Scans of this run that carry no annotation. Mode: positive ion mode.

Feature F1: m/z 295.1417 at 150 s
293.183   49
293.140   100
293.103   31
279.146   45
279.085   45
277.107   37
262.112   39
261.140   51
261.083   39
258.113   39
257.243   35
241.154   43
239.114   51
237.187   45
237.074   43
235.103   41
215.172   39
205.091   49
204.106   37
203.057   49
202.115   47
194.064   41
193.129   47
181.052   45
180.063   47
179.088   41
172.085   39
163.107   41
150.133   39
143.091   84
139.043   53
133.070   47
125.054   57
119.018   49
110.059   59
109.982   39

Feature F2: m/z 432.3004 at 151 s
426.057   11
417.148   10
416.254   35
415.254   100
389.185   8
385.081   10
375.211   9
371.221   20
370.213   8
365.133   8
360.054   8
327.201   13
323.148   10
309.187   16
303.074   8
279.158   8
275.080   9
265.169   16
265.145   15
244.133   8
237.101   12
221.142   8
201.132   8
185.076   8
181.087   8
181.049   9
181.017   8
179.003   8
177.138   8
177.111   17
177.000   8
156.072   8
152.832   10
149.095   10
139.006   10
133.087   30

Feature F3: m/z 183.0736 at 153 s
181.122   8
170.051   10
169.073   9
167.111   8
160.072   7
160.049   6
159.975   6
157.107   6
156.037   7
155.071   62
153.054   10
146.971   7
143.956   8
142.977   6
141.957   11
141.052   12
140.046   25
139.962   6
137.094   7
135.114   7
133.058   6
126.054   7
126.025   6
125.059   11
124.047   12
123.078   7
123.044   100
121.103   7
121.072   6
110.038   7
107.086   6
105.920   6
99.043   5
97.966   7
96.052   7
95.049   18

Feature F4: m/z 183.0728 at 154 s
181.046   6
170.057   24
165.089   8
163.095   6
159.070   7
157.075   7
155.070   73
153.054   27
152.067   8
151.053   6
151.016   6
141.957   10
141.001   7
140.047   34
139.034   12
137.060   7
135.086   6
135.038   8
132.003   6
129.045   6
125.061   20
124.993   6
124.047   10
123.044   100
121.037   7
119.981   6
113.966   8
112.020   6
109.990   7
109.024   7
108.018   6
107.051   6
107.012   6
99.975   8
97.968   6
95.048   15

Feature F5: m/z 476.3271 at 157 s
472.576   8
461.284   8
461.123   8
460.284   29
459.277   100
457.182   8
416.259   8
415.255   14
392.251   11
377.116   8
309.194   8
286.088   8
281.079   8
277.134   8
268.153   8
267.152   11
265.165   10
263.123   9
243.097   8
241.040   8
240.087   9
239.148   8
235.131   8
230.169   10
229.012   8
221.137   13
201.112   10
187.073   14
184.074   8
177.111   14
134.090   12
133.087   25
130.068   9
120.081   10
109.029   8
103.058   9

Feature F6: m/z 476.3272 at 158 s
461.284   6
460.282   24
459.280   100
420.192   6
419.137   5
415.259   6
399.133   5
353.222   8
315.156   5
309.192   9
297.149   5
293.119   5
290.040   4
275.127   5
274.145   5
268.166   4
265.168   10
261.110   11
248.882   5
240.093   4
239.150   5
239.084   7
228.137   5
222.138   5
221.139   14
211.106   5
193.090   5
186.081   5
181.044   4
177.111   13
175.098   4
171.069   5
170.077   5
161.120   5
134.085   10
133.086   31

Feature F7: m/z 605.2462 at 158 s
603.201   43
602.216   32
595.552   28
557.812   29
534.197   26
517.654   26
504.211   26
490.918   31
485.536   26
482.177   28
455.237   28
432.173   28
381.710   26
366.139   39
365.134   100
343.099   26
327.200   26
293.027   25
267.156   39
266.149   31
265.137   43
265.069   26
261.110   26
251.111   43
250.109   24
249.104   33
247.078   26
222.117   25
203.054   36
202.055   28
198.031   33
191.031   26
187.076   29
182.081   26
133.088   28
122.057   29

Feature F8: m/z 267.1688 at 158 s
265.144   5
250.114   15
249.112   100
247.149   4
232.110   3
231.099   4
229.136   3
222.117   3
219.102   5
207.099   7
205.087   5
203.068   5
201.142   3
201.060   3
199.065   4
191.111   3
191.066   5
188.077   5
187.076   7
169.065   3
167.031   3
162.093   3
161.058   4
155.062   3
144.055   5
143.023   3
142.042   3
141.069   5
131.086   3
129.071   4
128.061   8
116.061   8
115.055   7
105.075   6
104.066   3
102.046   3

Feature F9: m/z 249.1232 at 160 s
241.101   22
234.135   22
232.079   21
231.101   54
221.117   24
219.105   25
217.087   24
216.069   21
215.134   33
213.107   29
206.089   34
204.079   46
197.118   24
192.866   23
189.089   58
188.078   30
187.074   100
174.057   23
173.057   35
161.096   32
161.057   33
159.081   80
149.058   21
145.063   21
141.068   61
133.067   36
131.083   39
131.050   26
128.058   56
121.040   23
119.087   21
117.066   33
116.061   37
115.055   56
115.037   22
91.057   25

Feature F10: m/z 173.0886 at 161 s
171.053   10
156.075   10
155.071   72
147.069   12
144.087   13
143.075   11
139.037   10
135.992   10
130.055   10
129.054   25
127.077   10
112.046   13
111.044   100
101.060   32
83.051   12

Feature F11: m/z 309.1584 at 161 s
307.146   71
307.005   100
296.088   45
293.170   37
293.007   37
292.201   43
291.148   51
271.144   43
267.086   43
259.085   51
256.117   39
237.083   49
236.079   45
233.183   41
227.030   39
219.078   45
213.077   57
202.075   53
193.131   45
181.054   37
170.994   41
170.070   43
163.077   45
155.070   41
153.086   41
149.019   49
143.008   39
121.033   45
108.026   39

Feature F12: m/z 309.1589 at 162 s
307.152   100
307.007   43
301.111   45
298.121   42
293.136   72
291.144   49
288.180   47
266.054   40
260.957   49
260.083   42
255.014   40
251.130   47
242.075   62
236.075   43
233.154   42
228.086   42
221.161   53
218.125   45
215.110   45
211.103   49
210.096   38
181.049   40
175.093   47
174.972   38
174.088   51
173.049   42
169.124   47
167.018   43
163.068   42
150.987   49
138.068   40
127.027   42
123.083   51
121.038   40
115.052   43
109.060   43

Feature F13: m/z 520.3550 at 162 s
504.309   44
503.306   100
503.189   11
499.024   10
485.286   10
432.136   11
412.100   11
400.198   11
397.248   10
385.144   11
337.100   10
320.074   14
319.074   9
301.105   13
301.051   14
281.135   9
280.129   10
265.159   12
257.088   9
239.084   25
233.098   9
225.039   10
221.140   17
219.103   16
211.027   9
201.090   11
195.057   9
189.099   9
187.100   9
186.065   9
179.000   10
177.112   12
141.023   9
133.087   22
123.074   9
120.081   9

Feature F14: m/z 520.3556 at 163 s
518.213   4
507.523   5
507.495   4
505.316   8
504.313   14
503.305   100
498.495   8
459.288   5
415.250   6
385.108   4
371.213   5
364.212   6
353.217   7
349.058   4
344.175   4
337.101   5
327.209   4
322.109   5
315.685   4
309.191   8
265.171   6
250.072   5
239.088   9
225.004   4
222.141   4
221.141   10
187.109   4
177.113   21
174.071   4
167.065   4
155.073   8
141.023   4
139.004   4
135.091   5
133.085   14
119.048   4

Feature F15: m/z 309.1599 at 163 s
307.149   100
306.999   41
304.867   43
301.225   34
291.174   33
291.125   53
275.142   34
275.110   34
273.079   34
266.907   40
265.146   36
249.107   33
247.141   33
216.086   33
215.108   47
206.083   43
195.104   34
189.123   47
184.063   36
183.102   65
181.044   34
140.049   33
139.049   38
123.111   45
123.045   45
122.022   33
121.033   22
119.057   36
112.994   36
107.090   43

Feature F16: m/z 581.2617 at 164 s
454.215   8
419.161   9
417.166   9
416.154   7
413.097   7
403.171   11
401.160   13
367.145   6
366.138   23
365.134   100
359.228   6
337.104   12
327.210   6
324.143   6
294.097   6
293.065   6
267.156   7
266.145   7
265.140   6
265.100   6
241.089   6
240.096   6
239.087   8
237.196   6
233.120   11
221.119   6
216.075   6
205.085   6
203.075   6
193.010   8
184.066   6
168.079   7
162.030   6
131.047   6
125.098   7
125.056   6

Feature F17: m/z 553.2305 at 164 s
550.584   7
550.220   6
549.395   7
546.584   6
527.983   7
526.993   10
511.272   6
508.717   6
484.245   6
448.099   6
402.198   6
372.113   6
370.225   7
365.137   7
354.986   6
339.117   12
338.106   38
337.105   100
335.218   6
329.935   7
286.061   6
267.128   6
264.079   7
240.096   9
239.114   6
236.113   6
214.103   7
211.071   7
197.042   6
188.072   8
183.145   6
181.049   6
171.090   6
153.022   6
150.075   7
149.056   6

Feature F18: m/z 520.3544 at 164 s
517.165   7
509.910   8
507.497   7
505.309   15
505.274   8
504.310   27
503.304   100
489.477   8
485.304   11
478.177   8
444.189   8
366.150   8
354.211   12
327.213   7
326.139   7
312.148   7
310.205   8
309.188   12
303.130   8
282.132   7
265.159   7
265.133   11
244.090   7
233.110   10
222.149   9
221.140   20
219.101   10
191.067   7
177.112   20
147.120   7
133.084   17
130.048   7
127.058   7
117.092   7
109.066   7
105.036   7

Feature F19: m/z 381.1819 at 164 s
379.235   16
379.179   24
365.152   13
364.160   24
363.154   100
347.156   13
345.145   27
337.189   16
334.156   17
332.233   15
331.215   14
329.657   12
325.153   12
313.210   16
303.106   14
300.842   13
297.164   12
261.115   17
260.104   14
239.092   27
219.095   8
213.127   16
174.097   16
168.187   18
160.112   17
159.097   16
147.084   12
139.004   12
137.053   16
123.037   16
122.882   14
121.040   27
115.035   12
105.034   14
99.011   15
93.042   13

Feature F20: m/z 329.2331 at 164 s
327.208   19
326.887   11
311.212   15
309.044   11
304.058   11
302.088   14
295.042   12
293.177   10
284.073   11
281.089   11
277.142   10
275.080   12
274.207   10
268.218   11
267.215   10
251.169   14
249.956   10
248.086   14
213.112   11
207.195   10
198.095   10
197.097   14
195.104   12
175.079   10
165.156   10
157.065   10
155.108   11
152.062   10
149.059   100
147.031   10
123.081   10
115.084   11
111.119   13
105.034   25
99.065   11
93.063   12

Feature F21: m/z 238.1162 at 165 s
236.046   11
228.080   11
223.096   8
219.100   7
209.068   8
207.140   8
195.159   11
193.104   9
192.101   88
190.084   7
185.052   9
181.087   9
179.043   10
175.086   8
173.080   9
166.085   22
163.074   35
160.994   8
155.050   11
130.080   9
129.072   8
127.072   16
124.051   8
123.056   11
121.103   15
121.080   8
120.080   100
115.111   8
105.032   22
103.052   24
102.052   7
99.044   9

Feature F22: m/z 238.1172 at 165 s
236.073   8
222.146   11
219.106   12
219.058   8
217.067   8
215.060   12
201.100   12
200.096   7
197.120   9
194.083   7
193.104   14
193.079   7
192.100   82
189.085   7
176.038   8
175.119   8
171.994   8
167.060   9
166.085   31
165.092   8
164.076   11
163.076   42
153.051   7
148.079   7
143.103   8
138.915   9
131.048   8
128.067   9
127.112   7
125.152   8
125.094   11
121.082   12
120.081   100
105.071   9
105.029   12
103.052   23

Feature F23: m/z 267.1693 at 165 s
265.138   100
265.107   31
249.167   29
249.108   39
247.130   24
231.998   25
231.135   42
230.133   25
230.066   30
229.039   31
221.196   24
219.004   29
208.103   25
207.100   25
205.119   30
193.082   23
191.103   24
188.064   24
187.127   23
175.151   24
171.069   29
170.002   24
167.077   45
165.125   24
158.103   24
147.115   24
143.080   49
141.093   24
134.106   27
130.077   31
129.066   25
127.077   30
123.078   30
123.041   30
121.075   31
110.067   27

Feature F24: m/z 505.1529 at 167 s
503.122   76
502.125   36
495.586   45
495.245   42
486.249   35
466.085   36
445.179   44
387.172   36
383.133   35
364.125   36
360.197   35
321.139   35
293.133   40
291.119   33
268.016   35
265.139   100
262.112   38
250.991   40
240.993   38
239.163   38
224.089   42
217.134   35
214.188   71
213.181   95
206.017   40
195.170   40
185.074   49
184.126   35
182.051   38
181.048   76
177.164   38
145.046   36
144.977   42
137.065   40
132.101   35
105.036   40

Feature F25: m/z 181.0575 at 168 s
173.133   11
171.065   21
169.000   10
166.120   11
165.997   12
164.031   12
155.071   12
154.058   10
153.054   100
153.012   11
152.035   12
150.060   11
149.068   11
141.957   27
138.098   10
138.030   19
136.140   12
136.070   10
133.098   11
133.051   12
125.016   10
123.080   17
123.040   23
121.100   29
110.036   17
109.006   12
108.019   16
107.084   10
105.056   12
97.970   22
97.100   11
97.041   12
96.011   10
95.051   20
95.015   11
93.036   10

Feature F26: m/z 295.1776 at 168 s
293.143   38
279.144   23
278.179   12
267.151   11
255.243   12
251.010   13
238.226   12
238.002   12
234.126   16
225.102   12
205.111   11
203.142   12
201.010   11
199.073   12
192.077   12
187.056   12
185.155   11
181.051   44
179.072   15
163.021   12
160.060   16
158.126   13
157.123   18
145.065   11
139.108   11
139.050   100
133.064   20
132.062   11
121.099   20
121.039   18
118.070   11
110.038   11
109.027   12
108.025   14
95.061   14
93.043   11

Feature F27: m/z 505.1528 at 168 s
502.125   82
500.561   41
465.115   43
438.121   41
430.101   44
411.091   39
402.130   39
391.208   41
379.069   46
359.096   48
344.171   52
334.102   43
324.075   50
315.138   39
291.029   41
265.140   78
252.979   43
245.110   41
229.735   43
213.179   44
209.155   41
206.026   43
199.994   46
188.984   50
184.066   44
181.046   100
177.161   39
163.074   43
160.012   41
156.072   39
140.044   46
138.091   41
137.096   43
121.081   56
110.038   44
102.052   39

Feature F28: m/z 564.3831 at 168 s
562.546   9
549.341   10
548.332   41
547.329   100
519.011   11
506.110   11
441.267   10
431.161   9
412.176   9
408.125   9
397.236   10
387.168   9
365.128   19
337.100   29
329.044   10
311.092   9
309.180   11
307.154   9
273.023   14
265.156   15
227.120   10
221.139   15
211.080   8
178.110   8
177.109   27
177.058   10
175.058   9
174.042   9
168.074   10
167.087   9
165.074   8
159.080   10
149.060   8
133.087   19
105.064   9
103.022   9

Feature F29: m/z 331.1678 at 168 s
329.172   6
320.103   5
313.140   12
311.094   9
299.148   6
295.080   7
293.133   6
287.129   6
285.118   6
279.165   5
269.121   6
237.030   6
227.102   5
225.045   7
216.089   6
212.077   5
211.071   6
210.075   6
202.109   5
195.104   5
189.912   6
189.086   7
187.078   6
184.131   5
181.068   6
168.069   5
151.112   6
150.060   9
149.060   100
143.084   6
137.063   9
121.094   5
110.019   5
106.038   10
105.033   20
91.054   5

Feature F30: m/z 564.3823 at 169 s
562.758   8
562.334   7
560.760   8
560.045   7
549.325   10
548.341   36
547.333   100
538.239   9
530.261   8
505.314   8
503.299   9
498.987   7
459.148   9
353.222   9
337.113   10
309.200   11
307.148   9
289.167   7
285.157   8
283.161   7
265.159   10
259.066   7
249.111   7
239.080   7
222.142   13
221.141   24
215.135   7
207.000   7
177.110   43
172.062   8
146.054   8
134.090   21
133.087   41
129.104   8
123.047   8
97.025   7

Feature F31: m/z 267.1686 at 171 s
265.140   100
259.091   23
251.130   22
250.100   22
249.145   22
249.109   48
229.211   24
223.128   22
219.086   25
210.064   27
209.039   24
207.089   24
205.125   23
203.122   25
193.090   23
186.005   22
185.136   22
172.046   25
165.128   27
165.090   21
164.115   31
162.838   21
160.072   24
159.081   22
156.082   29
153.160   26
153.089   25
149.100   43
147.118   23
147.045   21
134.074   21
129.075   21
123.076   23
123.043   26
109.066   23
99.043   29

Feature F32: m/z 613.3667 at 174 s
593.594   36
591.358   41
559.038   38
537.179   32
532.700   49
483.104   32
454.135   33
438.263   36
435.161   32
427.745   33
424.253   36
414.509   32
403.671   33
367.157   36
357.168   33
355.224   35
289.099   32
279.162   32
271.167   32
268.165   41
267.156   100
262.105   32
247.103   36
239.028   30
237.003   30
231.108   32
221.173   33
210.070   39
187.076   35
181.047   33
174.052   36
170.054   30
151.073   32
147.082   32
137.021   32
117.089   41

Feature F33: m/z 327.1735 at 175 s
325.197   7
295.130   16
293.226   4
285.283   6
283.126   4
283.102   4
250.147   4
250.116   4
245.185   4
241.061   4
228.128   4
203.108   5
189.097   5
177.127   4
175.073   6
167.101   4
164.138   10
164.080   9
163.133   100
163.075   11
151.074   6
145.066   7
143.102   4
138.064   4
137.059   28
133.067   10
129.020   4
122.035   6
121.067   4
109.074   4
107.070   16
107.049   4
105.068   4
105.001   4
103.050   4
101.097   10

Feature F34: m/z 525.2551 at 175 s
523.269   10
470.349   10
443.180   11
417.091   10
403.679   10
400.031   11
366.137   32
365.134   100
365.006   11
346.182   12
345.172   13
343.097   12
327.160   42
309.153   11
296.149   18
295.134   15
283.118   27
272.114   10
267.157   42
263.145   11
204.112   15
199.065   11
189.101   10
184.115   14
184.074   20
163.076   19
155.070   10
151.075   16
138.065   20
137.059   45
135.080   10
133.062   19
121.079   10
119.090   10
103.054   11
91.056   13

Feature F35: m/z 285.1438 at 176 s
283.276   10
283.161   13
283.114   100
274.029   8
269.101   9
268.133   9
267.151   15
266.135   10
266.102   9
240.204   12
235.130   9
231.134   10
228.068   9
227.108   10
211.111   10
210.064   10
189.104   10
185.112   8
176.067   8
170.057   8
169.163   9
168.120   8
165.089   10
155.107   8
153.133   10
149.134   10
149.049   9
141.092   10
139.051   9
139.006   8
135.061   10
123.083   8
119.081   10
115.035   8
107.049   11
95.084   9

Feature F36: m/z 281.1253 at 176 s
279.153   8
265.085   8
262.135   8
246.142   24
245.138   100
245.107   7
245.072   7
237.089   39
232.125   8
229.168   7
228.132   25
227.128   50
227.064   7
220.218   7
219.076   40
209.180   7
205.082   7
193.061   7
190.112   7
189.111   17
182.105   8
177.092   7
174.086   10
172.104   13
171.102   15
165.094   7
165.053   7
159.045   8
153.089   7
141.020   8
139.113   7
128.116   7
127.074   6
125.094   8
107.069   8
107.012   6

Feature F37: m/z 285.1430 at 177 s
283.114   100
265.995   33
261.103   47
249.180   29
248.242   51
246.066   28
238.149   25
235.039   26
234.180   32
225.221   32
225.156   25
219.088   32
214.092   26
194.036   34
191.144   29
191.070   30
189.126   28
182.070   37
181.057   28
179.104   38
173.130   29
173.015   30
167.008   38
158.999   28
151.041   28
137.098   28
131.004   34
127.072   39
123.118   26
123.078   34
121.061   26
114.088   32
105.069   32
105.034   26
99.045   36
97.100   29

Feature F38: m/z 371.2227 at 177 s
369.217   8
351.179   10
348.170   7
343.239   6
326.060   7
300.125   7
219.096   6
210.155   20
209.152   55
195.104   6
192.146   26
191.143   91
173.131   10
164.150   6
163.148   8
151.114   6
151.077   6
149.133   10
147.072   6
143.088   7
139.077   6
138.101   9
137.095   51
135.085   12
134.105   17
133.101   100
122.072   10
121.100   16
118.078   7
117.074   6
117.054   6
108.090   6
107.087   9
107.048   11
105.068   7
88.996   6

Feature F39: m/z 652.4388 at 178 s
650.323   8
636.381   21
635.385   43
601.365   7
578.503   8
568.566   6
564.203   6
561.118   7
493.941   6
454.953   7
441.666   7
423.909   6
414.213   6
393.188   6
353.210   13
348.876   7
339.171   6
339.106   11
338.103   19
337.103   100
296.092   8
293.136   6
291.172   6
287.155   6
273.135   6
268.981   6
245.144   8
227.033   6
180.117   6
177.111   8
173.798   7
166.074   6
140.054   7
136.073   6
133.084   13
109.068   7

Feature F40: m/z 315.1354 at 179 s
298.117   7
296.154   8
288.147   6
274.830   8
242.174   7
235.183   6
235.100   7
232.089   8
213.060   6
211.068   6
209.127   6
193.098   7
189.132   7
189.105   6
183.099   7
177.090   7
169.086   6
167.070   6
155.101   6
153.083   5
150.059   17
149.058   100
147.118   6
146.976   6
146.078   6
137.060   7
132.060   5
129.057   7
121.108   6
119.085   6
115.054   6
113.018   6
111.056   7
110.976   6
108.065   9
105.032   23

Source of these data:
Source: Homo sapiens
MS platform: maXis
Run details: material: skin swab
Data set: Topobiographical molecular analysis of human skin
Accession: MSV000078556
